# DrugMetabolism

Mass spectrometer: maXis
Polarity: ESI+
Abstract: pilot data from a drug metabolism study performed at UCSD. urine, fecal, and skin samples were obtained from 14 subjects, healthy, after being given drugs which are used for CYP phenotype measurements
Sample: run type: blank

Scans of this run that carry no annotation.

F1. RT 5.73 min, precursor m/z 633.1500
223.0743, 21
224.0602, 30
225.0568, 34
226.0397, 24
269.9915, 17
283.0341, 25
299.0611, 30
303.9736, 16
325.8108, 20
341.0124, 16
355.0712, 36
357.0609, 55
359.0647, 25
371.0961, 67
372.0975, 37
373.1012, 81
374.0414, 21
374.1043, 17
375.0935, 33
431.0712, 19
437.2825, 19
447.1098, 34
474.1494, 18
486.1987, 16
543.6968, 19
572.9257, 19
576.7050, 16
633.1490, 1000

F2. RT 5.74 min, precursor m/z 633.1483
80.9480, 25
184.8867, 34
212.0288, 35
224.0688, 28
225.0470, 25
242.0825, 51
281.0414, 26
284.0518, 25
284.8023, 29
295.9524, 26
302.0562, 40
302.2061, 30
331.1776, 29
355.0752, 30
358.0432, 29
360.0277, 26
372.1044, 45
372.1457, 31
373.0993, 98
374.1021, 55
395.0458, 32
448.1080, 27
468.9354, 25
529.9874, 35
573.4458, 27
629.5935, 52
631.5101, 31
633.1503, 1000

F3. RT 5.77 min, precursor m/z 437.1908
169.1407, 44
173.0674, 116
181.0415, 39
184.0213, 77
216.9667, 111
252.8722, 46
278.2047, 46
284.8613, 77
291.1534, 44
293.1552, 46
299.8174, 44
304.8278, 87
319.1491, 104
357.8596, 44
360.7814, 73
367.1344, 70
377.7426, 61
381.1910, 80
399.3300, 58
434.4639, 58
435.2965, 75
435.3449, 80
437.1958, 1000

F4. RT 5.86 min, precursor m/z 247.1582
124.0841, 1000
149.0902, 56
159.0639, 92
165.1126, 211
189.1104, 92
190.1151, 56
194.1351, 117
206.1443, 89
212.9944, 83

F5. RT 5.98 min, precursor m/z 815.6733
184.0715, 1000
185.0748, 42
813.6860, 195

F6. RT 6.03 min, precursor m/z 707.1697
80.9490, 19
117.9569, 19
188.0006, 17
202.8739, 16
223.0706, 16
229.1008, 16
254.8159, 14
297.0801, 24
300.0591, 15
355.0845, 23
357.0585, 18
359.0437, 16
372.1075, 26
373.1028, 43
374.0142, 15
380.8057, 23
383.8079, 16
389.7297, 17
424.9651, 15
429.0875, 21
505.1114, 20
535.8942, 16
540.7416, 15
547.6763, 16
570.3337, 15
607.4073, 16
682.2576, 16
707.1735, 1000

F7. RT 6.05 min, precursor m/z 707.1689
223.0557, 20
225.0671, 13
242.0367, 22
256.1113, 15
282.0308, 14
302.8237, 14
322.9600, 14
336.2408, 13
342.0273, 13
351.8095, 18
357.0639, 39
371.1005, 22
372.0974, 24
373.0921, 16
374.0975, 19
432.0787, 16
445.1206, 18
447.1201, 15
448.0843, 15
464.7873, 14
519.0862, 18
535.2700, 15
559.5208, 16
559.5984, 16
620.6852, 17
703.4002, 18
704.4872, 14
707.1696, 1000

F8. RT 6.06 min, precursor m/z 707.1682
82.9441, 25
196.8684, 21
215.0264, 16
225.0439, 20
254.8219, 20
283.0367, 16
300.0571, 22
301.0586, 16
339.1451, 17
355.0908, 16
358.0617, 17
371.0933, 85
373.1016, 34
374.1017, 33
383.0056, 29
413.8228, 20
431.0927, 17
432.0869, 43
445.1151, 20
447.1257, 20
448.1212, 17
484.9226, 18
490.5932, 16
547.3605, 14
647.5690, 28
699.6870, 22
704.3543, 16
707.1676, 1000

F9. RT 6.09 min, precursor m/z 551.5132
162.9129, 446
163.1473, 518
211.0181, 421
217.1918, 277
240.9326, 265
280.2683, 482
281.2906, 241
295.0590, 385
295.2762, 313
296.2563, 506
298.3477, 759
317.1356, 337
317.8101, 602
324.1219, 518
372.9731, 397
380.8012, 325
394.8553, 277
450.3563, 410
466.2098, 349
513.2034, 277
517.2198, 421
517.5082, 385
519.0612, 301
529.1096, 241
535.3775, 325
536.5325, 313
549.3802, 337
551.5172, 1000

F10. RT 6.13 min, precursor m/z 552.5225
154.8872, 35
191.8979, 39
223.0612, 44
235.9755, 55
237.1016, 36
245.8496, 62
283.2848, 32
297.2822, 46
298.3376, 40
321.8509, 51
322.9719, 32
341.2008, 47
344.7755, 37
360.0989, 39
512.1957, 37
515.0461, 30
529.4125, 64
549.4699, 40
549.5583, 46
550.6312, 1000

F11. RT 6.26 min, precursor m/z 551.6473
158.9562, 473
184.8856, 582
190.9004, 545
190.9872, 364
198.8533, 418
261.8724, 491
277.1400, 309
293.8465, 582
298.3550, 1000
307.8176, 455
312.7804, 600
313.2851, 473
314.6569, 345
317.3214, 691
321.0433, 600
352.1140, 455
363.7893, 600
367.8140, 436
382.7161, 563
382.9174, 327
389.1260, 527
400.7157, 636
454.9603, 545
466.9057, 709
510.1077, 491
531.3154, 527
537.2296, 455
549.6259, 364

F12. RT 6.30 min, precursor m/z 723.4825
495.2617, 42
551.3332, 94
607.3925, 87
663.4543, 132
664.4589, 64
685.4357, 1000
686.4378, 289
687.4423, 89

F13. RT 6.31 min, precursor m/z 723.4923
495.2705, 31
551.3209, 63
607.3929, 66
663.4525, 107
664.4581, 54
685.4380, 1000
686.4415, 327
687.4476, 60

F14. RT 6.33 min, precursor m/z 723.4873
495.2647, 32
551.3278, 76
607.3875, 90
608.3896, 62
663.4537, 121
664.4620, 69
685.4365, 1000
686.4371, 260
687.4464, 64

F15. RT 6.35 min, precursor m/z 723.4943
551.3223, 61
607.3907, 61
608.3879, 37
663.4518, 181
664.4476, 64
685.4366, 1000
686.4374, 308
687.4424, 53

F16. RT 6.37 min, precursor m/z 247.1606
80.9485, 132
107.9679, 41
124.0850, 1000
125.0905, 54
148.0872, 47
148.9635, 42
165.1122, 150
189.1084, 61
247.1638, 207

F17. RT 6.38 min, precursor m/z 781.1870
124.0842, 51
168.0522, 41
169.0837, 41
184.0768, 84
223.0597, 101
266.9956, 41
282.0409, 44
326.9554, 51
340.8194, 54
343.0132, 44
344.9722, 46
355.0468, 46
356.0690, 46
357.0603, 78
360.0244, 50
371.1000, 73
372.1173, 80
373.0909, 80
375.0929, 50
426.9862, 48
433.8005, 44
447.1033, 47
453.3199, 53
495.1919, 51
737.9892, 48
770.2089, 44
778.2259, 50
781.1921, 1000

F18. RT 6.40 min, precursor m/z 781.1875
124.0874, 33
207.0332, 30
223.0572, 49
225.0556, 32
247.8984, 33
281.0539, 26
297.0840, 36
299.0616, 39
300.0565, 27
342.0095, 28
345.7901, 25
356.0672, 35
357.0578, 53
371.0986, 88
372.1061, 101
373.1045, 98
429.0920, 33
431.0772, 58
438.1971, 27
445.1262, 43
446.1191, 78
447.1161, 34
504.1156, 51
505.1110, 34
521.1410, 46
719.5514, 33
778.2280, 33
781.1908, 1000

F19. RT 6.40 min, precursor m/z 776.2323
113.0674, 132
115.0605, 144
116.1060, 129
183.1260, 126
209.0130, 121
223.0631, 273
268.9891, 135
281.0500, 323
297.0811, 400
299.0577, 273
300.0638, 124
341.0183, 256
343.7668, 138
355.0680, 953
356.0688, 259
359.0327, 147
360.0280, 126
371.1015, 1000
372.1066, 338
415.0375, 138
429.0973, 315
430.0955, 135
445.1119, 288
447.1208, 132
448.1183, 156
478.6714, 132
505.1121, 147
519.1439, 165

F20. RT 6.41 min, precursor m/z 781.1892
184.0796, 23
223.0606, 38
226.9516, 20
267.0007, 20
280.9101, 19
281.0486, 55
297.0867, 23
299.0794, 70
324.9902, 24
355.0638, 81
357.0644, 50
358.0646, 44
371.0643, 24
371.1033, 68
372.1039, 106
373.1013, 84
417.0368, 24
429.0781, 20
431.0758, 31
432.0821, 29
443.6589, 28
447.1307, 33
458.4264, 24
504.1038, 49
528.6656, 19
735.8886, 21
778.2521, 19
781.1864, 1000

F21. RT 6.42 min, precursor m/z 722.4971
107.9648, 46
187.9867, 31
190.9441, 31
239.1266, 33
266.1435, 33
360.7158, 31
437.2081, 30
439.2018, 35
495.2571, 58
500.3772, 33
551.3282, 89
553.3336, 48
573.8562, 36
607.0828, 31
607.3947, 99
608.0303, 35
608.3956, 43
609.3939, 40
663.4541, 295
664.4607, 141
665.4877, 32
685.4349, 1000
686.4433, 378
686.5034, 31
687.4388, 42
698.4628, 42

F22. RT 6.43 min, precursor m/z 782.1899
117.9572, 65
124.0831, 309
140.0654, 71
147.0648, 57
184.0653, 131
256.8168, 88
277.2192, 55
284.9048, 58
299.0865, 53
357.0784, 90
359.0601, 55
373.1007, 145
375.0682, 57
381.8428, 67
390.0951, 60
414.9771, 57
416.0849, 95
437.2446, 58
440.8440, 62
464.1966, 60
478.6912, 58
495.2693, 62
562.3483, 57
588.6558, 58
663.4424, 90
779.2440, 71
779.5601, 74
782.1931, 1000

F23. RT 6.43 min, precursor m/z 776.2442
115.0850, 218
166.1227, 306
167.0491, 347
184.0727, 374
223.0831, 224
263.8542, 224
281.0543, 313
282.0674, 224
285.0149, 320
297.0791, 381
299.0556, 320
339.0441, 245
355.0696, 1000
356.0610, 292
361.1400, 224
371.1057, 803
372.1103, 245
373.0945, 660
386.7455, 245
429.0778, 912
430.0888, 361
440.5104, 252
445.1286, 326
472.9409, 259
504.1039, 231
541.1425, 306
657.4370, 231
662.2024, 224

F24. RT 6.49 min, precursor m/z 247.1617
80.9494, 108
124.0612, 108
124.0877, 1000
125.0896, 65
149.0901, 105
165.1118, 77
189.9941, 77
215.8744, 54
217.8752, 71

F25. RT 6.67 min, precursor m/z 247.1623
80.9467, 169
107.9672, 57
124.0593, 56
124.0868, 1000
125.0856, 76
148.0982, 57
165.1179, 113
176.8552, 76
188.0831, 76
189.1163, 49
204.8593, 56
206.1387, 169
207.1641, 39
218.8840, 61
219.8770, 56
236.8931, 51
247.1648, 260

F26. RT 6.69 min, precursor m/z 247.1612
80.9492, 77
124.0860, 1000
125.0926, 100
148.0925, 89
150.9593, 47
189.1108, 133
207.2114, 114
245.0950, 79

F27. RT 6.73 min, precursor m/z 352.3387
75.0282, 235
80.9493, 205
85.1014, 109
99.0665, 189
113.0750, 103
143.1233, 159
147.1256, 132
158.9667, 136
167.1721, 99
177.1514, 149
217.1955, 113
218.9229, 103
230.1435, 109
231.2166, 83
236.9934, 122
238.0126, 116
247.0463, 122
256.2412, 86
267.1234, 76
270.2739, 96
287.2750, 212
310.9642, 96
317.0060, 113
329.3220, 1000
330.3228, 387
337.2114, 106
350.1752, 70
352.3415, 649

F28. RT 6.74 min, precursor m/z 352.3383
75.0267, 62
80.9474, 64
87.0622, 165
90.9776, 48
91.0572, 69
99.0619, 80
126.0240, 48
140.1484, 53
145.0977, 69
147.1173, 78
171.1595, 64
189.1652, 145
203.1824, 69
207.1778, 44
225.2009, 71
241.9457, 67
284.9554, 50
284.9698, 64
286.8335, 50
289.3154, 37
291.1677, 80
298.3443, 126
327.3209, 92
329.3211, 1000
330.3253, 174
331.3239, 87
352.3342, 280

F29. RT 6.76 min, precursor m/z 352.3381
75.0262, 85
80.9467, 157
87.0611, 138
101.0753, 133
115.0896, 111
125.1348, 92
127.0920, 68
139.1562, 97
145.1032, 140
147.1172, 97
158.9634, 106
161.1374, 147
167.9198, 63
174.9957, 118
197.1654, 70
217.1935, 92
218.9220, 65
263.7126, 72
291.2243, 75
309.9085, 92
311.2977, 99
329.2756, 58
329.3251, 1000
330.3226, 193
339.0691, 75
350.1793, 63
350.2401, 58
352.3382, 427

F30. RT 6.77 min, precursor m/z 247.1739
80.9485, 87
107.9667, 91
116.9650, 91
124.0859, 1000
125.8805, 45
148.0922, 58
163.9650, 62
165.1134, 167
182.9680, 47
187.9837, 60
189.0505, 89
193.9597, 65
206.1383, 80

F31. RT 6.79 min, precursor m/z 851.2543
223.0641, 256
225.0548, 125
251.0612, 100
260.9365, 117
266.9965, 123
268.9783, 111
281.0461, 329
282.0472, 106
297.0800, 136
299.0568, 184
342.7755, 103
355.0677, 1000
356.0683, 471
357.0748, 209
358.0794, 100
371.1024, 646
372.0977, 206
373.0373, 123
373.0957, 256
374.0893, 142
422.8057, 123
429.0923, 240
431.0713, 109
445.1240, 256
467.2463, 106
522.8810, 111
651.1415, 103
817.2089, 125

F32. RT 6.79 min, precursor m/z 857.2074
125.0946, 84
147.0661, 56
175.0302, 48
198.1305, 56
207.0518, 58
301.0561, 82
330.9714, 58
355.7349, 56
361.0311, 104
429.0699, 76
448.1115, 48
449.0661, 67
455.7047, 71
463.7538, 54
481.8035, 52
499.5993, 52
534.9438, 71
570.6758, 48
586.9701, 54
628.3397, 47
714.7573, 60
717.5871, 47
740.9857, 52
768.1887, 71
854.2548, 54
855.2144, 1000
855.2830, 84
857.2082, 845

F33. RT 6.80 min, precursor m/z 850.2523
223.0597, 172
224.0618, 105
281.0480, 108
285.0063, 239
286.0004, 134
297.0842, 134
298.9647, 134
299.0614, 129
300.0566, 151
341.0180, 175
342.0120, 242
355.0677, 1000
356.0634, 333
357.0678, 159
359.0274, 250
360.0224, 161
371.0965, 581
372.1027, 215
373.1004, 118
396.8524, 102
429.0974, 137
430.0953, 188
445.1162, 309
446.1266, 145
503.1172, 164
504.1119, 110
522.6408, 110
824.2003, 102

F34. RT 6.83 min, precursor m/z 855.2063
177.1208, 133
184.0722, 219
297.0789, 84
315.2331, 74
342.0127, 122
344.8814, 74
348.9384, 105
355.0645, 158
356.0585, 92
359.0269, 191
364.9005, 79
371.0956, 179
372.0863, 130
373.0941, 301
391.8513, 138
429.0869, 163
447.1089, 166
478.8185, 71
521.1337, 128
584.4694, 102
596.5306, 77
598.6312, 87
618.9820, 92
678.7386, 84
712.5585, 89
733.1911, 71
853.2246, 79
855.2147, 1000

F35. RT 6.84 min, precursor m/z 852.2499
138.9529, 461
184.0737, 697
207.0312, 337
217.0045, 315
223.0619, 933
224.0594, 416
274.2776, 371
285.0104, 472
297.0479, 393
299.0640, 596
300.0719, 326
306.8116, 438
341.0169, 517
346.9425, 326
350.0647, 348
356.0804, 393
359.0297, 348
373.0933, 674
429.0902, 652
445.1181, 1000
446.1118, 584
495.7385, 382
497.9003, 427
509.1672, 393
517.9045, 405
687.4539, 449
797.7216, 337
832.4965, 360

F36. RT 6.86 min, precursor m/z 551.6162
106.9494, 280
120.9871, 256
132.9866, 264
156.0122, 344
175.0021, 272
187.9924, 408
208.8963, 248
216.9209, 216
249.9086, 224
268.3056, 232
295.3136, 464
297.3037, 264
298.3460, 1000
299.3486, 256
299.8209, 272
303.9168, 288
310.3063, 240
311.9273, 216
313.0600, 280
316.8549, 272
373.1983, 232
381.2891, 224
382.7322, 288
388.8961, 232
389.9351, 416
411.1785, 240
447.2812, 272
549.3308, 280

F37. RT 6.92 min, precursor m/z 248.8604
80.9472, 185
82.9460, 79
124.0839, 1000
125.0582, 66
125.0919, 90
131.9332, 82
149.0857, 45
180.8725, 92
189.1108, 50
191.1246, 100
207.1444, 71
221.9122, 87
247.1639, 95

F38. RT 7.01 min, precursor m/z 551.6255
80.9467, 67
82.9465, 77
132.9758, 77
175.0321, 70
182.9565, 75
228.2306, 82
249.1815, 90
256.8253, 80
258.8076, 80
258.9055, 80
267.1447, 60
281.9758, 60
285.0047, 92
286.9629, 57
292.8207, 70
300.9982, 57
305.0879, 50
311.1484, 67
322.8159, 77
343.1364, 62
382.8810, 87
417.0576, 99
422.9554, 90
466.9457, 85
486.8442, 72
497.1981, 70
502.5873, 52
551.6336, 1000

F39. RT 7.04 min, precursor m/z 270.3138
82.9453, 550
186.2223, 1000
242.2444, 567

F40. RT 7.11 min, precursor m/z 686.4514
193.0013, 177
207.1399, 216
208.9546, 129
209.0779, 142
216.9205, 116
282.9023, 155
286.9603, 177
294.9743, 134
302.8185, 142
303.9279, 263
339.1475, 185
343.0156, 211
349.9832, 181
351.7990, 259
353.2535, 112
354.8885, 112
385.7845, 138
407.0102, 112
430.0698, 134
515.8507, 207
515.9261, 142
533.7125, 181
560.5221, 125
561.1090, 129
571.4575, 129
634.8821, 116
671.1514, 129
686.4427, 1000

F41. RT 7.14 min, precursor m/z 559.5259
107.9691, 572
132.9914, 714
136.0520, 1000
174.0121, 510
181.9539, 653
187.9944, 632
213.9838, 572
216.9177, 612
222.9538, 857
251.1466, 836
254.2387, 449
254.8183, 551
256.8564, 653
258.0008, 531
258.7567, 469
284.0698, 449
287.1646, 653
326.8698, 673
328.8358, 531
373.1431, 592
373.2302, 531
389.1848, 673
438.9836, 551
463.7855, 612
478.9729, 653
494.1248, 531
500.9981, 714
557.4424, 469

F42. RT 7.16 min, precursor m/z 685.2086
136.0484, 153
158.9655, 140
222.0833, 140
240.9665, 187
242.8625, 178
266.9966, 140
285.0027, 148
298.0996, 191
315.1985, 153
351.8326, 174
355.0811, 153
357.0570, 136
359.0241, 161
361.0315, 254
361.3451, 140
382.2905, 136
395.9725, 140
427.8828, 157
429.0836, 1000
430.0871, 589
431.0782, 242
432.0917, 148
442.8653, 153
455.2211, 131
518.9867, 131
559.0057, 161
569.3818, 326
651.2695, 229

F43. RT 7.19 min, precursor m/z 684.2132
82.9443, 248
140.0708, 209
147.0638, 353
175.0340, 203
227.0195, 190
247.9526, 170
283.0315, 183
287.0357, 177
299.0558, 190
338.0893, 203
340.0897, 163
343.0042, 288
348.1889, 190
355.0711, 392
358.7612, 203
358.8748, 314
361.0306, 294
371.8943, 163
401.7556, 190
417.1144, 248
428.9784, 222
429.0872, 379
431.0880, 843
444.8908, 170
446.7359, 196
515.3302, 314
569.3913, 399
684.2097, 1000

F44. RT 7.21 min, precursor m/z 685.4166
82.9453, 429
175.0341, 818
176.9639, 676
196.8653, 338
207.0319, 325
221.0802, 689
267.8665, 299
278.2173, 429
278.8054, 338
341.0162, 611
356.0696, 442
377.8616, 338
422.8097, 325
424.1661, 338
430.0986, 637
431.0958, 429
480.9582, 429
498.8460, 312
502.9992, 520
534.8928, 377
545.5543, 325
569.3863, 1000
570.3996, 507
598.9059, 390
610.4121, 494
629.3671, 429
644.0119, 377
683.4370, 403

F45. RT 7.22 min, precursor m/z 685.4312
226.9512, 173
242.0337, 70
282.0537, 112
286.0029, 73
295.1075, 78
305.7847, 87
326.7276, 78
328.9189, 84
341.0128, 75
344.8021, 73
356.0758, 92
357.0714, 162
360.3318, 67
371.1033, 75
375.9038, 81
400.8271, 73
429.0877, 134
456.7738, 87
481.2466, 89
483.1531, 73
486.8155, 148
486.9840, 67
523.8240, 89
613.3705, 75
619.9292, 92
683.4348, 123
683.6251, 73
685.4407, 1000

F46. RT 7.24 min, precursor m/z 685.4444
135.0027, 73
281.0484, 54
286.0993, 73
289.9698, 54
291.8770, 73
301.2038, 68
307.8629, 73
309.9864, 79
315.0018, 63
327.2188, 75
341.0176, 86
349.2686, 84
355.2154, 77
391.9243, 63
393.2213, 61
429.0993, 100
429.2605, 59
431.1008, 54
439.2272, 59
440.7165, 57
471.0694, 79
483.0064, 52
502.9192, 63
569.3239, 70
593.5380, 54
644.5466, 75
683.4246, 63
685.4363, 1000

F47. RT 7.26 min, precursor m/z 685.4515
132.9823, 637
162.9973, 473
189.8972, 546
191.0277, 491
208.8994, 1000
216.9209, 618
221.0816, 582
240.8525, 637
244.8384, 473
272.1050, 564
272.9648, 473
295.0891, 709
311.8388, 582
324.1250, 564
324.8034, 800
324.9854, 527
334.8385, 509
346.7995, 745
359.0153, 600
360.9134, 491
361.8433, 473
429.0840, 600
433.0033, 600
506.6716, 582
514.3838, 600
530.6168, 546
626.9999, 745
683.4651, 673

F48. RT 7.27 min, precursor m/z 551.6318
80.9477, 130
135.0058, 46
140.9000, 50
187.9935, 69
196.8613, 88
208.9724, 50
258.0390, 63
265.0128, 40
271.2193, 48
298.3369, 134
303.1108, 46
316.7806, 67
330.8134, 42
369.8908, 46
426.2066, 44
429.8589, 46
434.9929, 80
437.1900, 59
439.1808, 63
459.0433, 69
483.9837, 76
511.7190, 55
539.9509, 67
549.3317, 80
549.4149, 52
549.4955, 124
549.5967, 42
551.6357, 1000

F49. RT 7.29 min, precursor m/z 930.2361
207.0257, 111
216.9290, 108
254.8143, 106
260.2491, 91
268.9486, 91
299.0610, 100
301.0601, 103
321.9054, 97
326.7910, 88
337.1048, 164
355.0636, 108
357.0551, 129
371.1008, 135
372.7442, 97
390.8098, 85
396.9059, 126
406.7555, 88
427.2194, 108
430.0834, 126
481.8994, 100
491.8059, 117
498.3933, 158
562.5157, 103
662.7717, 88
680.7816, 117
692.8533, 88
848.9121, 246
930.2278, 1000

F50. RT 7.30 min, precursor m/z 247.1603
80.9463, 152
105.9601, 87
124.0642, 157
124.0860, 1000
125.0925, 50
148.0873, 54
189.0684, 46
189.1144, 154

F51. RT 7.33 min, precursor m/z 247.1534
84.0635, 47
124.0648, 71
124.0858, 1000
125.0913, 55
148.0850, 132
165.1126, 60
189.1124, 59
206.1389, 43
212.8770, 35
